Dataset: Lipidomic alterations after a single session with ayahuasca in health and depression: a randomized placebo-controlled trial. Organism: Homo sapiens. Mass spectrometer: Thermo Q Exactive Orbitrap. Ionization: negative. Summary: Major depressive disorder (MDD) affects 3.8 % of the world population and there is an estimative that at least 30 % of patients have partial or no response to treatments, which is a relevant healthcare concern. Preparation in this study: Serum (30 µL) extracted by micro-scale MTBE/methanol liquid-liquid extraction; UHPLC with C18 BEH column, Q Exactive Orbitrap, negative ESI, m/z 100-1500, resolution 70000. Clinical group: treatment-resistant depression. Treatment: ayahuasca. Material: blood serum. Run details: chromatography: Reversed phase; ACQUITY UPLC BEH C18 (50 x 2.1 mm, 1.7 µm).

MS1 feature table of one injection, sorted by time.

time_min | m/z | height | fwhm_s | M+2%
1.40 | 352.938 | 1.3e5 | 16 | -
1.40 | 356.976 | 1.3e5 | 63 | -
1.40 | 271.228 | 1.2e5 | 24 | -
1.40 | 374.920 | 7.6e4 | 27 | -
1.41 | 200.174 | 1.5e5 | 9 | -
1.42 | 395.244 | 3.3e5 | 5 | -
1.42 | 211.134 | 2.2e5 | 7 | -
1.42 | 458.240 | 1.4e5 | 4 | -
1.42 | 139.007 | 7.5e4 | 11 | -
1.43 | 141.011 | 3.9e5 | 10 | -
1.43 | 430.861 | 1.5e5 | 19 | -
1.43 | 403.000 | 1.2e5 | 12 | -
1.43 | 125.900 | 1.0e5 | 8 | -
1.43 | 123.056 | 7.8e4 | 38 | -
1.44 | 188.897 | 1.9e5 | 53 | -
1.44 | 171.066 | 8.6e4 | 18 | -
1.46 | 259.119 | 7.4e4 | 29 | -
1.47 | 537.347 | 7.4e4 | 23 | -
1.51 | 275.971 | 8.0e4 | 26 | -
1.52 | 141.011 | 3.7e5 | 21 | -
1.53 | 434.886 | 9.2e4 | 18 | -
1.53 | 172.965 | 8.8e4 | 11 | -
1.54 | 469.140 | 2.6e5 | 5 | 33
1.54 | 263.165 | 1.2e5 | 5 | -
1.54 | 431.184 | 1.1e5 | 4 | -
1.56 | 499.171 | 1.2e5 | 4 | -
1.56 | 357.974 | 8.4e4 | 19 | -
1.57 | 225.186 | 2.5e5 | 7 | -
1.57 | 348.875 | 1.3e5 | 22 | -
1.58 | 293.125 | 2.2e5 | 5 | -
1.58 | 146.971 | 1.2e5 | 7 | -
1.58 | 125.900 | 9.6e4 | 7 | -
1.59 | 312.899 | 2.3e5 | 53 | -
1.59 | 293.945 | 8.6e4 | 46 | -
1.62 | 473.283 | 4.6e5 | 5 | -
1.62 | 146.960 | 1.6e5 | 16 | -
1.62 | 172.950 | 9.3e4 | 54 | -
1.62 | 146.918 | 7.7e4 | 18 | -
1.63 | 311.901 | 3.1e5 | 53 | -
1.63 | 467.313 | 1.4e5 | 7 | -
1.63 | 214.968 | 9.4e4 | 26 | -
1.63 | 139.007 | 8.4e4 | 16 | -
1.64 | 141.063 | 1.5e5 | 4 | -
1.64 | 436.858 | 7.8e4 | 13 | -
1.65 | 172.966 | 9.1e4 | 14 | -
1.68 | 125.900 | 8.3e4 | 10 | -
1.68 | 142.012 | 7.5e4 | 50 | -
1.69 | 434.861 | 3.7e5 | 63 | -
1.69 | 406.936 | 1.1e5 | 18 | -
1.70 | 146.972 | 1.4e5 | 9 | -
1.70 | 433.955 | 1.4e5 | 36 | -
1.72 | 572.805 | 1.0e5 | 27 | -
1.72 | 219.007 | 7.8e4 | 44 | -
1.73 | 336.893 | 1.0e5 | 18 | -
1.73 | 519.240 | 8.7e4 | 13 | -
1.74 | 294.888 | 1.9e5 | 54 | -
1.74 | 268.901 | 1.7e5 | 53 | -
1.74 | 512.838 | 1.0e5 | 27 | -
1.75 | 355.978 | 4.5e5 | 46 | -
1.75 | 315.927 | 3.5e5 | 66 | -
1.75 | 156.998 | 3.2e5 | 230 | -
1.75 | 293.891 | 3.0e5 | 53 | -
1.75 | 435.861 | 1.2e5 | 28 | -
1.75 | 172.950 | 8.8e4 | 11 | -
1.75 | 131.071 | 8.0e4 | 30 | -
1.77 | 292.946 | 4.9e5 | 64 | -
1.77 | 346.878 | 2.5e5 | 28 | -
1.77 | 141.061 | 1.6e5 | 8 | -
1.77 | 146.960 | 1.4e5 | 17 | -
1.77 | 256.919 | 9.6e4 | 50 | -
1.78 | 371.868 | 1.7e5 | 33 | -
1.78 | 236.953 | 8.7e4 | 11 | -
1.78 | 294.942 | 7.5e4 | 50 | -
1.79 | 392.906 | 2.9e5 | 66 | -
1.80 | 364.889 | 4.4e5 | 45 | 43
1.80 | 412.874 | 8.8e4 | 22 | -
1.80 | 387.202 | 7.8e4 | 46 | -
1.82 | 334.896 | 1.9e5 | 27 | -
1.82 | 373.897 | 1.6e5 | 40 | -
1.82 | 469.885 | 1.5e5 | 29 | -
1.82 | 372.865 | 1.1e5 | 13 | -
1.82 | 442.866 | 1.0e5 | 21 | -
1.82 | 289.908 | 8.7e4 | 48 | -
1.84 | 274.879 | 7.5e4 | 22 | -
1.86 | 230.028 | 1.8e5 | 3 | -
1.88 | 197.963 | 3.2e5 | 4 | -
1.88 | 174.002 | 1.4e5 | 7 | -
1.89 | 556.857 | 1.6e5 | 13 | -
1.89 | 277.943 | 1.1e5 | 6 | -
1.89 | 378.058 | 1.0e5 | 4 | -
1.90 | 118.969 | 3.2e5 | 7 | -
1.90 | 364.951 | 2.4e5 | 6 | -
1.90 | 256.958 | 2.2e5 | 13 | -
1.90 | 526.987 | 2.2e5 | 4 | -
1.90 | 440.895 | 1.8e5 | 7 | -
1.90 | 660.896 | 1.5e5 | 3 | -
1.90 | 537.346 | 1.5e5 | 5 | -
1.90 | 194.989 | 1.4e5 | 5 | -
1.90 | 282.976 | 1.3e5 | 4 | -
1.90 | 301.217 | 1.3e5 | 6 | -
1.90 | 543.284 | 1.1e5 | 10 | -
1.90 | 327.000 | 1.1e5 | 9 | -
1.90 | 446.982 | 1.0e5 | 3 | -
1.90 | 124.001 | 8.7e4 | 8 | -
1.90 | 401.218 | 8.6e4 | 51 | -
1.90 | 278.940 | 8.1e4 | 4 | -
1.90 | 253.144 | 8.0e4 | 37 | -
1.91 | 604.955 | 4.4e5 | 4 | -
1.91 | 282.948 | 4.2e5 | 5 | -
1.91 | 500.970 | 3.9e5 | 6 | -
1.91 | 485.003 | 3.8e5 | 5 | -
1.91 | 582.919 | 3.3e5 | 4 | -
1.91 | 619.020 | 3.3e5 | 3 | -
1.91 | 444.985 | 3.2e5 | 4 | -
1.91 | 129.976 | 3.1e5 | 4 | -
1.91 | 582.973 | 3.0e5 | 4 | -
1.91 | 567.006 | 2.6e5 | 4 | -
1.91 | 509.022 | 2.5e5 | 4 | -
1.91 | 664.922 | 2.4e5 | 4 | -
1.91 | 545.015 | 2.2e5 | 5 | -
1.91 | 410.987 | 2.1e5 | 4 | -
1.91 | 492.990 | 2.1e5 | 4 | -
1.91 | 194.940 | 2.0e5 | 13 | -
1.91 | 686.957 | 2.0e5 | 3 | -
1.91 | 364.979 | 1.9e5 | 3 | -
1.91 | 198.975 | 1.8e5 | 8 | -
1.91 | 522.897 | 1.6e5 | 4 | -
1.91 | 163.040 | 1.4e5 | 7 | -
1.91 | 171.027 | 1.3e5 | 5 | -
1.91 | 560.937 | 1.3e5 | 5 | -
1.91 | 627.018 | 1.3e5 | 4 | -
1.91 | 176.929 | 1.2e5 | 6 | -
1.91 | 116.080 | 1.2e5 | 5 | -
1.91 | 283.028 | 1.1e5 | 7 | -
1.91 | 337.236 | 1.1e5 | 9 | -
1.91 | 448.997 | 1.0e5 | 5 | -
1.91 | 578.838 | 9.8e4 | 6 | -
1.91 | 371.170 | 8.8e4 | 5 | -
1.91 | 374.920 | 8.5e4 | 7 | -
1.91 | 329.160 | 8.2e4 | 10 | -
1.91 | 217.108 | 7.6e4 | 8 | -
1.93 | 362.982 | 4.6e5 | 4 | -
1.93 | 280.979 | 3.6e5 | 4 | -
1.93 | 181.009 | 3.6e5 | 7 | -
1.93 | 255.960 | 2.9e5 | 9 | -
1.93 | 600.874 | 2.0e5 | 4 | -
1.93 | 238.994 | 1.7e5 | 5 | -
1.93 | 446.954 | 1.4e5 | 3 | -
1.93 | 155.032 | 1.3e5 | 6 | -
1.93 | 300.009 | 1.3e5 | 8 | -
1.93 | 508.936 | 1.2e5 | 4 | -
1.93 | 660.841 | 1.2e5 | 4 | -
1.93 | 426.933 | 1.2e5 | 6 | -
1.93 | 415.233 | 9.5e4 | 9 | -
1.93 | 183.005 | 9.0e4 | 96 | -
1.93 | 357.192 | 8.6e4 | 33 | -
1.93 | 366.993 | 8.5e4 | 8 | -
1.93 | 183.033 | 8.4e4 | 35 | -
1.93 | 284.990 | 7.5e4 | 67 | -
1.94 | 578.892 | 1.6e5 | 4 | -
1.94 | 240.945 | 1.2e5 | 16 | -
1.94 | 518.872 | 1.1e5 | 5 | -
1.94 | 197.079 | 8.8e4 | 7 | -
1.95 | 496.890 | 2.2e5 | 10 | -
1.95 | 176.984 | 9.1e4 | 12 | -
1.95 | 474.908 | 8.7e4 | 10 | -
1.96 | 414.887 | 4.5e5 | 23 | 18
1.96 | 144.028 | 2.4e5 | 10 | -
1.96 | 231.175 | 1.1e5 | 7 | -
1.96 | 300.254 | 9.1e4 | 9 | -
1.96 | 257.103 | 7.9e4 | 52 | -
1.98 | 230.028 | 1.5e5 | 6 | -
1.98 | 396.876 | 1.2e5 | 34 | -
1.99 | 125.043 | 1.0e5 | 64 | -
1.99 | 244.044 | 8.9e4 | 4 | -
2.00 | 121.944 | 4.7e5 | 92 | -
2.00 | 489.277 | 1.5e5 | 5 | -
2.00 | 172.950 | 7.9e4 | 7 | -
2.02 | 332.884 | 1.5e5 | 75 | -
2.02 | 146.973 | 1.4e5 | 8 | -
2.02 | 125.900 | 9.6e4 | 26 | -
2.02 | 131.071 | 8.9e4 | 17 | -
2.04 | 247.170 | 4.2e5 | 5 | -
2.07 | 277.217 | 5.0e5 | 7 | -
2.07 | 286.239 | 2.5e5 | 20 | -
2.10 | 817.579 | 9.8e4 | 13 | -
2.11 | 172.965 | 8.9e4 | 10 | -
2.11 | 373.186 | 8.8e4 | 84 | -
2.12 | 246.994 | 9.4e4 | 84 | -
2.12 | 117.019 | 8.4e4 | 58 | -
2.15 | 141.063 | 1.3e5 | 10 | -
2.16 | 309.205 | 1.8e5 | 6 | -
2.17 | 140.913 | 1.4e5 | 15 | -
2.17 | 144.028 | 1.3e5 | 7 | -
2.17 | 323.189 | 1.1e5 | 6 | -
2.17 | 156.951 | 1.0e5 | 68 | -
2.17 | 214.968 | 9.5e4 | 39 | -
2.17 | 146.918 | 7.5e4 | 23 | -
2.20 | 470.828 | 9.1e4 | 19 | -
2.20 | 217.108 | 7.8e4 | 56 | -
2.22 | 141.011 | 3.1e5 | 10 | -
2.22 | 172.950 | 9.6e4 | 26 | -
2.22 | 376.944 | 8.2e4 | 30 | -
2.23 | 146.960 | 1.4e5 | 12 | -
2.23 | 334.993 | 8.9e4 | 89 | -
2.26 | 534.820 | 9.2e4 | 79 | -
2.28 | 142.975 | 1.3e5 | 8 | -
2.28 | 408.879 | 1.0e5 | 11 | -
2.30 | 270.935 | 1.5e5 | 9 | -
2.30 | 162.940 | 1.1e5 | 7 | -
2.30 | 387.202 | 8.0e4 | 44 | -
2.31 | 330.902 | 2.1e5 | 9 | -
2.31 | 412.905 | 1.6e5 | 9 | -
2.31 | 430.861 | 1.1e5 | 10 | -
2.31 | 403.000 | 7.8e4 | 12 | -
2.32 | 243.160 | 7.5e4 | 51 | -
2.34 | 144.028 | 1.8e5 | 15 | -
2.34 | 141.061 | 1.5e5 | 8 | -
2.34 | 172.965 | 9.7e4 | 16 | -
2.34 | 248.080 | 9.6e4 | 70 | -
2.36 | 146.972 | 1.4e5 | 28 | -
2.39 | 140.973 | 1.4e5 | 16 | -
2.39 | 290.883 | 8.0e4 | 45 | -
2.42 | 274.972 | 3.9e5 | 171 | -
2.42 | 314.873 | 1.0e5 | 68 | -
2.43 | 141.011 | 3.1e5 | 17 | -
2.43 | 141.062 | 1.2e5 | 6 | -
2.43 | 349.205 | 8.8e4 | 4 | -
2.44 | 146.960 | 1.4e5 | 13 | -
2.44 | 335.220 | 1.2e5 | 5 | -
2.48 | 136.936 | 8.0e4 | 31 | -
2.50 | 172.965 | 8.5e4 | 11 | -
2.50 | 157.050 | 8.2e4 | 57 | -
2.50 | 251.148 | 7.7e4 | 62 | -
2.53 | 141.011 | 3.0e5 | 29 | -
2.53 | 172.950 | 8.1e4 | 11 | -
2.55 | 430.835 | 1.8e5 | 72 | -
2.55 | 146.972 | 1.5e5 | 37 | -
2.57 | 274.879 | 7.9e4 | 19 | -
2.63 | 141.061 | 1.4e5 | 12 | -
2.63 | 352.949 | 1.2e5 | 53 | -
2.63 | 385.236 | 8.4e4 | 5 | -
2.65 | 508.813 | 1.4e5 | 53 | -
2.65 | 294.942 | 9.0e4 | 77 | -
2.65 | 165.019 | 7.8e4 | 51 | -
2.68 | 435.861 | 1.3e5 | 69 | -
2.69 | 508.281 | 1.2e5 | 5 | -
2.70 | 146.960 | 1.2e5 | 5 | -
2.73 | 434.861 | 4.2e5 | 82 | -
2.73 | 512.838 | 1.3e5 | 62 | -
2.73 | 300.912 | 8.4e4 | 80 | -
2.74 | 234.929 | 1.2e5 | 72 | -
2.74 | 131.061 | 7.9e4 | 92 | -
2.74 | 221.067 | 7.9e4 | 71 | -
2.76 | 654.808 | 1.0e5 | 19 | -
2.78 | 494.828 | 1.0e5 | 48 | -
2.78 | 431.301 | 7.9e4 | 5 | -
2.79 | 146.960 | 1.2e5 | 9 | -
2.79 | 125.900 | 9.3e4 | 21 | -
2.85 | 372.865 | 1.6e5 | 57 | -
2.85 | 136.936 | 8.4e4 | 24 | -
2.85 | 412.824 | 8.3e4 | 30 | -
2.88 | 436.858 | 8.7e4 | 45 | -
2.90 | 547.862 | 1.2e5 | 85 | -
2.90 | 141.063 | 1.2e5 | 13 | -
2.91 | 294.888 | 2.9e5 | 87 | -
2.93 | 361.236 | 3.0e5 | 7 | -
2.93 | 172.950 | 8.5e4 | 7 | -
2.93 | 125.900 | 8.3e4 | 14 | -
2.93 | 350.850 | 7.6e4 | 46 | -
2.94 | 392.906 | 3.7e5 | 162 | -
2.94 | 141.011 | 2.9e5 | 16 | -
2.94 | 375.221 | 2.9e5 | 7 | -
2.94 | 375.894 | 2.0e5 | 87 | -
2.95 | 572.805 | 1.5e5 | 47 | -
2.95 | 293.945 | 9.9e4 | 72 | -
2.96 | 371.868 | 2.4e5 | 66 | -
2.96 | 448.846 | 1.2e5 | 85 | -
2.99 | 311.901 | 4.0e5 | 148 | -
2.99 | 130.992 | 1.7e5 | 91 | -
3.00 | 140.972 | 1.4e5 | 8 | -
3.00 | 172.950 | 7.5e4 | 10 | -
3.01 | 392.302 | 7.6e4 | 12 | -
3.03 | 431.835 | 9.0e4 | 59 | -
3.04 | 129.019 | 9.6e4 | 75 | -
3.04 | 127.076 | 7.7e4 | 75 | -
3.05 | 312.899 | 2.8e5 | 88 | -
3.05 | 537.346 | 1.0e5 | 24 | -
3.05 | 524.278 | 9.1e4 | 5 | -
3.05 | 271.228 | 8.5e4 | 88 | -
3.05 | 470.261 | 8.0e4 | 25 | -
3.05 | 493.338 | 7.6e4 | 17 | -
3.06 | 173.045 | 8.2e4 | 68 | -
3.06 | 172.966 | 7.7e4 | 5 | -
3.07 | 293.891 | 4.2e5 | 137 | -
3.07 | 235.921 | 8.2e4 | 83 | -
3.07 | 172.950 | 7.9e4 | 32 | -
3.07 | 358.951 | 7.8e4 | 15 | -
3.09 | 329.249 | 1.5e5 | 10 | -
3.09 | 349.279 | 1.0e5 | 21 | -
3.09 | 452.294 | 9.1e4 | 56 | -
3.10 | 146.960 | 1.4e5 | 16 | -
3.10 | 125.900 | 9.2e4 | 17 | -
3.11 | 352.857 | 7.9e4 | 33 | -
3.12 | 186.113 | 8.3e4 | 76 | -
3.12 | 357.975 | 7.5e4 | 20 | -
3.14 | 348.275 | 4.4e5 | 24 | -
3.14 | 347.171 | 2.9e5 | 6 | -
3.14 | 146.960 | 1.4e5 | 10 | -
3.14 | 141.063 | 1.2e5 | 6 | -
3.15 | 315.927 | 4.0e5 | 177 | -
3.15 | 337.143 | 3.2e5 | 6 | 37
3.15 | 142.910 | 9.6e4 | 13 | -
3.16 | 452.873 | 8.6e4 | 47 | -
3.17 | 469.885 | 3.2e5 | 122 | -
3.17 | 141.012 | 2.8e5 | 23 | -
3.20 | 221.066 | 1.1e5 | 8 | -
3.21 | 140.972 | 1.3e5 | 18 | -
3.22 | 241.144 | 9.2e4 | 39 | -
3.23 | 251.148 | 8.3e4 | 10 | -
3.25 | 146.960 | 1.3e5 | 15 | -
3.25 | 211.931 | 1.1e5 | 18 | -
3.25 | 230.028 | 8.9e4 | 10 | -
3.26 | 500.278 | 1.3e5 | 4 | -
3.26 | 216.984 | 9.1e4 | 10 | -
3.27 | 299.043 | 7.7e4 | 7 | -
3.28 | 217.089 | 1.9e5 | 7 | -
3.28 | 223.798 | 7.6e4 | 13 | -
3.30 | 141.011 | 2.7e5 | 18 | -
3.30 | 276.931 | 1.0e5 | 42 | -
3.30 | 142.012 | 8.0e4 | 109 | -
3.32 | 376.944 | 9.7e4 | 78 | -
3.32 | 406.288 | 7.4e4 | 8 | -
3.33 | 216.994 | 4.0e5 | 52 | -
3.33 | 141.012 | 2.5e5 | 20 | -
3.33 | 267.233 | 1.6e5 | 10 | -
3.33 | 146.972 | 1.4e5 | 12 | -
3.33 | 442.980 | 1.4e5 | 21 | -
3.33 | 490.873 | 1.2e5 | 23 | -
3.33 | 140.986 | 8.7e4 | 119 | -
3.35 | 249.150 | 7.7e4 | 38 | -
3.37 | 390.914 | 2.4e5 | 39 | -
3.37 | 216.916 | 1.8e5 | 7 | -
3.37 | 125.900 | 1.3e5 | 12 | -
3.38 | 174.992 | 3.5e5 | 41 | -
3.38 | 412.950 | 1.2e5 | 25 | -
3.38 | 339.290 | 1.0e5 | 20 | -
3.39 | 378.985 | 1.5e5 | 28 | -
3.39 | 236.953 | 1.5e5 | 108 | -
3.39 | 335.896 | 7.8e4 | 7 | -
3.41 | 373.897 | 3.6e5 | 85 | -
3.41 | 268.901 | 2.9e5 | 189 | -
3.41 | 217.088 | 2.0e5 | 15 | -
3.41 | 189.980 | 9.6e4 | 15 | -
3.41 | 205.160 | 8.0e4 | 8 | -
3.42 | 256.946 | 4.8e5 | 17 | -
3.42 | 314.916 | 3.0e5 | 24 | -
3.42 | 476.984 | 2.6e5 | 15 | -
3.42 | 194.956 | 2.3e5 | 33 | -
3.42 | 532.981 | 2.1e5 | 31 | -
3.42 | 159.015 | 1.1e5 | 20 | -
3.42 | 279.039 | 9.7e4 | 35 | -
3.42 | 238.996 | 8.9e4 | 15 | -
3.43 | 318.995 | 3.9e5 | 26 | 18
3.43 | 441.018 | 3.6e5 | 23 | 22
3.43 | 285.026 | 3.4e5 | 20 | -
3.43 | 203.983 | 2.0e5 | 37 | -
3.43 | 344.039 | 1.9e5 | 9 | -
3.43 | 614.984 | 1.5e5 | 28 | -
3.43 | 189.007 | 1.4e5 | 14 | -
3.43 | 434.932 | 1.4e5 | 24 | -
3.43 | 216.986 | 1.0e5 | 25 | -
3.43 | 478.983 | 9.3e4 | 10 | -
3.43 | 221.066 | 8.7e4 | 5 | -
3.43 | 492.962 | 7.5e4 | 11 | -
3.44 | 255.949 | 4.6e5 | 25 | -
3.44 | 343.037 | 3.7e5 | 9 | -
3.44 | 344.999 | 3.3e5 | 14 | -
3.44 | 400.998 | 2.8e5 | 25 | -
3.44 | 330.893 | 2.6e5 | 69 | -
3.44 | 517.003 | 2.5e5 | 12 | -
3.44 | 216.989 | 2.1e5 | 56 | -
3.44 | 216.919 | 2.0e5 | 17 | -
3.44 | 336.894 | 1.8e5 | 100 | -
3.44 | 203.991 | 1.7e5 | 42 | -
3.44 | 345.034 | 1.6e5 | 9 | -
3.44 | 224.993 | 1.5e5 | 42 | -
3.44 | 168.030 | 1.0e5 | 67 | -
3.44 | 373.186 | 9.3e4 | 63 | -
3.44 | 280.236 | 8.0e4 | 15 | -
3.45 | 394.981 | 4.9e5 | 18 | -
3.45 | 217.012 | 3.7e5 | 30 | -
3.45 | 379.004 | 3.5e5 | 12 | -
3.45 | 269.013 | 2.0e5 | 15 | -
3.45 | 330.947 | 1.6e5 | 25 | -
3.45 | 221.999 | 1.4e5 | 20 | -
3.45 | 184.010 | 9.6e4 | 9 | -
3.45 | 523.020 | 9.6e4 | 29 | -
3.45 | 271.926 | 9.3e4 | 17 | -
3.45 | 414.872 | 8.9e4 | 64 | -
